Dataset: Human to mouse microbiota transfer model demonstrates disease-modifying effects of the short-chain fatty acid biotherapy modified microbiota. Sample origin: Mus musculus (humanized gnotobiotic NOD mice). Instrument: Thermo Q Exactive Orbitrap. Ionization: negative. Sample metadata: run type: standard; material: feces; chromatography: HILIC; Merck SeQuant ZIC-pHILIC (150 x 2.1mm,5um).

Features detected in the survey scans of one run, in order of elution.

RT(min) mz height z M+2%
20.97 389.847 3.5e4 - -
20.97 94.992 3.1e4 - -
20.97 604.739 3.1e4 - -
20.97 185.106 3.0e4 - -
21.00 612.729 3.4e4 - -
21.02 90.981 3.9e4 - -
21.03 470.797 4.4e4 - -
21.03 365.843 4.3e4 - -
21.05 562.754 5.1e4 - -
21.05 423.804 4.2e4 - -
21.05 90.977 3.2e4 - -
21.05 402.838 3.0e4 - -
21.07 381.818 3.0e4 - -
21.08 90.961 3.6e4 - -
21.10 717.691 3.0e4 - -
21.11 456.791 4.8e4 - -
21.11 502.786 4.1e4 - -
21.11 580.740 4.0e4 - -
21.11 540.761 3.7e4 - -
21.11 592.742 3.7e4 - -
21.13 451.812 5.6e4 - -
21.13 375.845 4.5e4 - -
21.13 520.769 4.5e4 - -
21.13 662.704 4.0e4 - -
21.13 271.872 3.8e4 - -
21.13 554.766 3.1e4 - -
21.15 469.797 6.3e4 - -
21.15 341.843 3.7e4 - -
21.15 538.753 3.4e4 - -
21.18 358.829 6.3e4 - -
21.18 416.816 4.5e4 - -
21.18 609.720 3.2e4 - -
21.18 254.888 3.0e4 - -
21.19 468.796 3.6e4 - -
21.19 527.757 3.4e4 - -
21.19 646.724 3.1e4 - -
21.19 445.795 3.0e4 - -
21.21 270.875 7.8e4 - -
21.21 630.714 3.3e4 - -
21.21 321.846 3.2e4 - -
